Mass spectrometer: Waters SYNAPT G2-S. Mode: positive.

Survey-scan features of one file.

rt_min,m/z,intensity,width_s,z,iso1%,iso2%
5.21,290.8582,1.6e3,93,1,16,-
5.21,158.9618,1.5e3,246,-,-,-
5.21,309.9365,1.3e3,84,1,22,-
5.21,156.0429,4.0e2,101,-,-,-
5.21,250.9527,3.4e2,59,-,-,-
5.21,189.9449,3.4e2,56,-,-,-
5.21,109.9699,2.7e2,117,-,-,-
5.21,113.9404,2.6e2,79,-,-,-
5.21,243.8978,2.4e2,48,-,-,-
5.21,246.8616,2.3e2,43,-,-,-
5.21,234.8661,1.7e2,28,-,-,-
5.27,196.9132,7.5e2,76,-,-,-
5.27,241.8838,6.0e2,40,-,-,-
5.27,220.1132,5.1e2,31,-,-,-
5.27,242.8924,4.3e2,69,-,-,-
5.27,797.7541,2.6e2,28,-,-,-
5.27,375.8505,2.1e2,56,-,-,-
5.27,296.9035,1.7e2,53,-,-,-
5.33,184.8857,1.4e3,93,-,-,-
5.33,191.9325,9.2e2,31,-,-,-
5.33,136.9222,5.6e2,53,-,-,-
5.33,157.0842,4.4e2,72,-,-,-
5.33,152.9228,3.6e2,33,-,-,-
5.33,282.2210,3.2e2,56,-,-,-
5.33,144.9916,2.9e2,64,-,-,-
5.33,206.9482,2.4e2,56,-,-,-
5.33,291.8528,2.3e2,33,-,-,-
5.33,367.8281,2.2e2,31,-,-,-
5.33,194.9299,2.0e2,28,-,-,-
5.33,793.7755,1.8e2,41,-,-,-
5.41,286.9206,1.1e3,76,-,-,-
5.41,135.9926,5.7e2,177,-,-,-
5.41,246.8940,5.7e2,157,-,-,-
5.41,279.8641,5.4e2,120,-,-,-
5.41,215.8901,5.3e2,92,-,-,-
5.41,140.9893,3.4e2,59,-,-,-
5.41,287.9166,3.2e2,44,-,-,-
5.41,261.1309,2.4e2,36,-,-,-
5.41,201.0742,2.2e2,25,-,-,-
5.41,130.0084,1.6e2,72,-,-,-
5.46,150.9148,5.9e2,132,-,-,-
5.46,270.8906,5.7e2,69,-,-,-
5.46,291.8586,5.6e2,25,-,-,-
5.46,307.8611,4.6e2,69,-,-,-
5.46,201.8645,1.6e2,28,-,-,-
5.54,125.9871,7.8e2,32,-,-,-
5.54,111.9688,6.6e2,245,-,-,-
5.54,159.9572,4.5e2,185,-,-,-
5.60,269.9103,1.2e3,265,-,-,-
5.60,243.8850,4.9e2,132,-,-,-
5.68,839.2255,5.5e2,12,-,-,-
5.74,331.2084,1.7e3,17,-,-,-
5.74,222.9599,5.1e2,136,-,-,-
6.08,141.9838,1.7e3,254,-,-,-
7.01,190.9329,1.5e3,34,-,-,-
7.07,823.9550,1.9e3,50,-,-,-
7.07,822.9980,1.8e3,41,-,-,-
7.21,847.7388,1.5e3,21,-,-,-
7.27,823.7445,2.0e3,26,-,-,-
7.27,184.8862,1.6e3,53,-,-,-
7.27,156.8905,1.2e3,50,-,-,-
7.27,848.7976,1.1e3,29,-,-,-
7.35,117.9600,1.7e3,88,-,-,-
7.41,799.6367,1.3e3,34,-,-,-
7.49,823.0488,2.2e3,21,-,-,-
7.49,498.2891,2.1e3,17,-,-,-
7.55,217.1047,1.4e3,62,-,-,-
7.69,118.0868,2.0e3,88,-,-,-
7.69,812.9737,1.1e3,24,-,-,-
7.75,171.1492,1.0e3,41,-,-,-
7.84,653.4054,1.6e3,41,-,-,-
7.84,715.1958,1.1e3,41,-,-,-
7.84,103.9564,9.1e2,38,-,-,-
8.12,413.2652,1.7e3,84,-,-,-
8.12,555.3300,1.5e3,34,-,-,-
8.12,243.8840,1.1e3,55,-,-,-
8.32,771.4681,2.3e3,26,-,-,-
8.32,607.3652,2.0e3,29,-,-,-
8.47,303.1957,2.2e3,42,-,-,-
8.53,654.4092,2.2e3,22,-,-,-
8.53,555.3390,2.0e3,42,-,-,-
8.68,310.2045,2.1e3,25,-,-,-
8.74,649.4061,2.0e3,39,-,-,-
10.86,723.0597,2.3e3,29,-,-,-
10.86,760.6828,2.2e3,24,-,-,-
11.00,746.1281,2.1e3,34,-,-,-
11.00,732.2600,2.0e3,29,-,-,-
11.08,711.2887,2.0e3,34,-,-,-
11.20,713.6599,2.1e3,32,-,-,-
11.34,780.5082,2.1e3,66,-,-,-
11.34,717.7936,2.0e3,20,-,-,-
11.34,717.8489,1.8e3,17,-,-,-
11.34,717.6499,1.6e3,29,-,-,-
11.42,842.5428,2.1e3,17,-,-,-
11.42,681.4283,2.0e3,37,-,-,-
11.42,712.4615,2.0e3,37,-,-,-
11.42,705.9480,1.7e3,29,-,-,-
11.42,745.8814,1.7e3,32,-,-,-
11.42,796.4906,1.5e3,20,-,-,-
11.48,784.5015,2.1e3,37,-,-,-
